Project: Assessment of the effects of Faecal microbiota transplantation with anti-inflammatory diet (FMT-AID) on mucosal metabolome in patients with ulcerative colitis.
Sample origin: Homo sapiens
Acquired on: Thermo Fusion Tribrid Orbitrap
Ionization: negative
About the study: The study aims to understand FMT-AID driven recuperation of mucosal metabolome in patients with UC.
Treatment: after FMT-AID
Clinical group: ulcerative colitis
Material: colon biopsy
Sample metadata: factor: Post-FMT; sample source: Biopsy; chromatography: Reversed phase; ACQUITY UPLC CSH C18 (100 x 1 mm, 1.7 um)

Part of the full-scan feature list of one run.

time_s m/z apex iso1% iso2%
48 247.0575 1.6e5 - -
48 261.0731 1.6e5 - -
48 345.0979 1.5e5 - -
48 185.0568 1.4e5 - -
48 320.1103 7.4e4 - -
48 231.0324 7.3e4 - -
48 175.0414 7.1e4 - -
49 166.9729 2.2e5 - -
49 193.0355 2.2e5 - -
49 217.0164 2.0e5 - -
49 327.0104 1.9e5 - -
49 149.0454 1.7e5 - -
49 266.0051 1.5e5 - -
49 242.0778 1.1e5 - -
49 223.0461 1.1e5 - -
49 429.0590 9.2e4 - -
49 323.0413 8.9e4 - -
49 75.0086 8.3e4 - -
49 219.0150 7.8e4 - -
49 179.0153 7.5e4 - -
49 207.0683 7.5e4 - -
49 122.9660 6.8e4 - -
49 205.0356 5.7e4 - -
49 284.0228 5.4e4 - -
51 204.0730 1.8e5 - -
51 105.0192 1.7e5 - -
51 258.0568 1.7e5 - -
51 763.1938 1.7e5 - -
51 221.9844 1.5e5 - -
51 384.0380 1.3e5 - -
51 685.1124 1.1e5 - -
51 304.0344 1.1e5 - -
51 145.0143 9.3e4 - -
51 545.0409 9.0e4 - -
51 303.0129 8.8e4 - -
51 85.0294 8.8e4 - -
51 160.0663 8.0e4 - -
51 222.0539 6.6e4 - -
51 272.0545 4.6e4 - -
51 236.0779 4.6e4 - -
53 111.0087 2.2e5 - -
53 377.0864 2.2e5 - -
53 539.1397 2.1e5 - -
53 96.9710 1.8e5 - -
53 134.8647 1.5e5 - -
53 372.0821 1.3e5 - -
53 243.0094 1.2e5 - -
53 301.0451 9.8e4 - -
53 364.9859 7.2e4 - -
53 134.8661 6.3e4 - -
53 136.8631 5.9e4 - -
55 365.0497 1.6e5 - -
55 259.0310 1.1e5 - -
55 197.8001 1.0e5 - -
55 232.9026 6.9e4 - -
55 158.8467 6.3e4 - -
55 310.9792 5.8e4 - -
55 541.0354 4.7e4 - -
55 459.0998 4.7e4 - -
55 222.8526 4.5e4 - -
55 291.0128 3.7e4 - -
55 170.0459 3.5e4 - -
56 419.0688 2.0e5 - -
56 223.8490 1.7e5 - -
56 221.8519 1.6e5 - -
56 208.9859 1.2e5 - -
56 379.0292 1.1e5 - -
56 366.0583 1.0e5 - -
56 184.0017 8.8e4 - -
56 527.1032 7.8e4 - -
56 163.0248 7.6e4 - -
56 222.8423 7.2e4 - -
56 427.0544 7.2e4 - -
56 248.9787 6.0e4 - -
56 258.0389 5.8e4 - -
56 210.9825 5.3e4 - -
56 172.8448 4.4e4 - -
56 266.9894 4.4e4 - -
56 462.9630 4.4e4 - -
56 398.8871 4.2e4 - -
56 330.8800 4.2e4 - -
56 170.9022 4.2e4 - -
56 231.0163 3.8e4 - -
56 296.9831 3.4e4 - -
56 286.0606 3.2e4 - -
56 357.0127 3.1e4 - -
56 362.9872 2.8e4 - -
58 198.9176 1.9e5 - -
58 518.1374 1.8e5 19 -
58 428.0583 1.6e5 - -
58 304.1156 1.4e5 - -
58 361.0185 1.3e5 - -
58 288.9879 1.3e5 - -
58 421.0397 1.3e5 - -
58 617.2062 1.2e5 - -
58 245.0072 1.1e5 - -
58 116.0717 1.1e5 - -
58 666.1071 8.4e4 - -
58 408.0810 7.2e4 - -
58 342.0715 6.6e4 - -
58 336.8880 6.4e4 - -
58 315.8851 6.1e4 - -
58 408.0248 5.8e4 - -
58 396.8881 5.4e4 - -
58 308.0885 5.2e4 - -
58 158.9254 5.1e4 - -
58 112.9880 4.9e4 - -
58 274.8876 4.9e4 - -
58 402.0928 4.6e4 - -
58 170.8481 4.4e4 - -
58 318.0947 4.3e4 - -
58 408.9562 4.3e4 - -
58 177.8368 4.2e4 - -
58 224.8395 4.1e4 - -
58 396.1155 4.0e4 - -
58 434.8650 4.0e4 - -
58 195.8215 3.9e4 - -
58 255.8225 3.8e4 - -
58 178.8338 3.7e4 - -
58 414.0623 3.6e4 - -
58 736.9902 3.5e4 - -
58 436.9667 3.4e4 - -
58 426.0230 3.2e4 - -
58 220.8554 3.0e4 - -
58 237.0255 2.9e4 - -
58 488.0586 2.7e4 - -
60 273.0021 2.1e5 - -
60 253.0504 1.8e5 - -
60 478.0977 1.7e5 - -
60 385.0633 1.4e5 - -
60 326.0655 1.4e5 - -
60 538.1190 1.3e5 - -
60 231.0278 1.2e5 - -
60 435.0554 1.2e5 - -
60 367.0525 1.2e5 - -
60 390.0815 1.1e5 - -
60 175.8398 1.0e5 - -
60 526.0355 9.5e4 - -
60 284.8433 8.4e4 - -
60 386.9744 8.1e4 - -
60 254.9916 7.1e4 - -
60 409.0441 6.7e4 - -
60 308.1099 5.5e4 - -
60 370.9793 5.0e4 - -
60 333.8959 4.5e4 - -
60 598.1403 4.4e4 - -
60 624.0127 4.4e4 - -
60 308.9561 3.7e4 - -
60 194.9521 3.5e4 - -
60 262.7646 3.4e4 - -
60 156.9674 3.2e4 - -
60 609.1564 3.1e4 - -
62 290.0887 1.9e5 - -
62 325.0419 1.3e5 - -
62 602.0309 6.7e4 - -
62 133.0104 5.6e4 - -
62 510.8602 3.8e4 - -
62 484.9880 3.2e4 - -
63 388.0659 1.7e5 - -
63 442.1212 1.4e5 - -
63 243.0626 1.2e5 - -
63 173.8428 1.1e5 - -
63 439.0503 8.5e4 - -
63 386.9275 5.2e4 - -
63 177.0404 4.8e4 - -
63 297.0710 4.5e4 - -
63 399.0220 3.6e4 - -
63 231.8634 3.3e4 - -
63 486.0430 3.2e4 - -
63 496.0040 3.2e4 - -
63 593.0906 2.6e4 - -
65 364.9453 1.9e5 - -
65 351.0384 1.7e5 - -
65 574.9365 1.4e5 - -
65 333.0278 1.3e5 - -
65 159.0106 8.8e4 - -
65 273.0387 8.2e4 - -
65 266.9592 8.1e4 - -
65 238.9773 6.7e4 - -
65 321.0234 6.2e4 - -
65 471.0434 5.5e4 - -
65 308.0112 4.6e4 - -
65 350.0419 4.4e4 - -
65 126.9802 4.2e4 - -
65 513.0041 3.4e4 - -
65 332.0313 3.1e4 - -
65 260.7679 3.0e4 - -
65 506.0021 2.8e4 - -
65 158.8630 2.7e4 - -
65 335.8928 2.6e4 - -
67 257.8795 2.1e5 - -
67 274.0257 2.0e5 - -
67 303.0128 1.6e5 - -
67 363.0341 1.6e5 - -
67 259.8764 1.3e5 - -
67 424.9665 1.3e5 - -
67 151.8741 1.2e5 - -
67 617.0307 1.1e5 - -
67 390.9013 1.1e5 - -
67 221.9026 1.1e5 - -
67 276.9290 1.0e5 - -
67 381.8124 1.0e5 - -
67 350.9507 9.6e4 - -
67 293.8563 9.1e4 - -
67 190.9731 8.6e4 - -
67 98.9738 8.3e4 - -
67 196.9507 8.0e4 - -
67 415.0268 6.6e4 - -
67 295.8531 6.6e4 - -
67 371.0158 6.4e4 - -
67 526.9986 6.4e4 - -
67 430.0247 5.6e4 - -
67 343.0208 5.2e4 - -
67 431.0370 5.2e4 - -
67 343.0524 5.0e4 - -
67 284.9787 5.0e4 - -
67 383.8096 4.1e4 - -
67 195.8001 3.8e4 - -
67 178.8843 3.6e4 - -
67 423.0553 3.4e4 - -
67 672.9141 3.4e4 - -
67 417.0213 3.3e4 - -
67 484.9045 3.1e4 - -
67 214.9963 2.9e4 - -
67 260.0171 2.9e4 - -
67 558.9414 2.7e4 - -
69 169.0142 1.8e5 - -
69 297.0152 1.8e5 - -
69 156.8658 1.8e5 - -
69 331.9484 1.5e5 - -
69 153.0193 1.4e5 - -
69 261.8056 1.1e5 - -
69 232.9397 1.0e5 - -
69 250.0126 1.0e5 - -
69 549.0639 9.2e4 - -
69 245.8106 8.4e4 - -
69 154.9751 7.5e4 - -
69 552.9542 7.2e4 - -
69 314.7107 6.3e4 - -
69 194.9012 5.8e4 - -
69 169.8338 5.7e4 - -
69 446.9486 4.6e4 - -
69 407.9646 4.6e4 - -
69 639.0128 4.4e4 - -
69 178.9403 4.3e4 - -
69 268.9837 3.8e4 - -
69 294.9283 3.0e4 - -
71 517.9994 1.6e5 - -
71 319.8121 1.3e5 - -
71 199.0009 1.1e5 - -
71 316.7077 1.1e5 - -
71 456.0670 1.1e5 - -
71 399.0109 9.8e4 - -
71 116.0353 9.6e4 - -
71 207.0145 8.9e4 - -
71 96.9712 8.4e4 - -
71 133.0112 8.0e4 - -
71 153.8705 7.4e4 - -
71 252.9056 7.3e4 - -
71 286.8438 5.7e4 - -
71 615.9769 4.7e4 - -
71 421.0667 4.5e4 - -
71 389.9538 4.3e4 - -
71 329.0051 4.3e4 - -
71 505.0740 4.0e4 - -
71 587.0200 3.6e4 - -
71 223.8996 3.2e4 - -
71 448.8968 2.8e4 - -
71 271.0343 2.5e4 - -
72 148.0437 1.4e5 - -
72 328.9380 9.1e4 - -
72 404.0274 8.7e4 - -
72 318.7048 7.8e4 - -
72 680.0533 7.5e4 - -
72 447.0318 7.4e4 - -
72 380.0039 6.7e4 - -
72 459.0320 6.6e4 - -
72 560.0801 6.5e4 - -
72 492.0438 6.4e4 - -
72 442.0042 5.8e4 - -
72 539.9814 5.7e4 - -
72 460.9643 5.5e4 - -
72 421.9707 5.1e4 - -
72 290.9454 4.9e4 - -
72 552.0653 4.9e4 - -
72 159.9652 4.4e4 - -
72 456.9257 4.3e4 - -
72 197.8934 4.2e4 - -
72 548.9805 3.6e4 - -
72 599.0199 3.5e4 - -
72 448.0872 3.4e4 - -
72 514.0729 3.3e4 - -
72 382.0323 3.0e4 - -
72 543.8657 2.8e4 - -
72 392.0067 2.8e4 - -
72 194.0675 2.5e4 - -
72 296.9788 2.5e4 - -
74 230.0356 2.2e5 - -
74 287.9583 1.4e5 - -
74 326.9807 8.4e4 - -
74 211.0013 8.0e4 - -
74 445.8885 5.9e4 - -
74 438.9822 5.9e4 - -
74 173.4690 5.2e4 - -
74 138.9802 3.4e4 - -
74 365.8175 3.2e4 - -
74 268.8708 3.2e4 - -
74 152.0024 3.0e4 - -
76 199.7991 1.2e5 - -
76 164.8394 1.1e5 - -
76 161.0263 1.0e5 - -
76 126.9982 8.3e4 - -
76 459.0685 7.9e4 - -
76 288.9502 6.7e4 - -
76 114.0245 6.7e4 - -
76 348.9715 6.2e4 - -
76 194.9874 5.8e4 - -
76 307.0484 5.7e4 - -
76 426.0361 5.2e4 - -
76 173.4682 5.2e4 - -
76 275.8901 4.8e4 - -
76 171.9469 4.4e4 - -
76 542.0110 3.6e4 - -
76 225.8289 3.1e4 - -
76 211.8941 3.0e4 - -
78 89.0256 2.1e5 - -
78 160.9410 1.7e5 - -
78 180.9000 1.5e5 - -
78 146.9830 1.4e5 - -
78 566.1076 1.1e5 - -
78 268.9166 1.1e5 - -
78 208.9835 9.8e4 - -
78 298.9110 7.9e4 - -
78 328.0611 5.5e4 - -
78 148.9800 5.0e4 - -
78 217.8833 5.0e4 - -
78 250.9732 4.9e4 - -
78 316.8546 4.1e4 - -
78 476.0754 4.0e4 - -
78 303.8173 3.9e4 - -
78 199.8137 3.5e4 - -
78 502.0315 3.1e4 - -
78 210.8088 2.8e4 - -
78 498.9413 2.2e4 - -
78 369.0368 2.2e4 - -
79 209.8085 2.1e5 - -
79 444.0339 2.1e5 - -
79 223.8317 1.6e5 - -
79 89.0261 1.3e5 - -
79 200.9332 9.9e4 - -
79 208.9624 7.3e4 - -
79 138.8900 5.5e4 - -
79 404.0452 3.9e4 - -
79 213.8028 2.8e4 - -
79 169.8636 2.2e4 - -
81 207.8114 1.7e5 - -
81 294.9996 1.2e5 - -
81 321.8091 8.0e4 - -
81 150.8886 6.6e4 - -
81 226.8402 3.6e4 - -
81 359.9487 3.4e4 - -
81 171.8320 2.1e4 - -
83 116.9514 1.8e5 - -
83 199.7998 1.5e5 - -
83 211.8057 1.2e5 - -
83 188.8663 9.7e4 - -
83 377.0599 8.2e4 - -
83 224.8431 6.2e4 - -
83 362.9761 5.7e4 - -
83 136.9176 4.6e4 - -
83 249.0556 4.5e4 - -
83 206.8703 4.4e4 - -
83 347.9115 4.3e4 - -
83 525.0294 4.0e4 - -
83 234.8204 2.7e4 - -
83 254.8540 2.5e4 - -
83 386.8967 2.4e4 - -
83 124.9915 2.4e4 - -
83 346.9926 2.3e4 - -
85 264.9894 1.2e5 - -
85 419.8653 8.3e4 - -
85 286.9809 8.2e4 - -
85 359.0493 7.4e4 - -
85 197.0323 7.0e4 - -
85 383.8884 6.1e4 - -
85 421.8623 6.0e4 - -
85 202.9980 5.9e4 - -
85 212.8873 4.2e4 - -
85 443.0472 3.7e4 - -
85 385.8854 3.6e4 - -
85 201.8075 3.3e4 - -
85 143.9705 3.2e4 - -
85 208.8671 3.2e4 - -
85 214.8844 3.2e4 - -
85 386.0874 3.1e4 - -
85 436.9411 2.9e4 - -
85 257.0075 2.8e4 - -
85 170.9024 2.7e4 - -
85 466.0161 2.5e4 - -
87 266.9472 2.2e5 - -
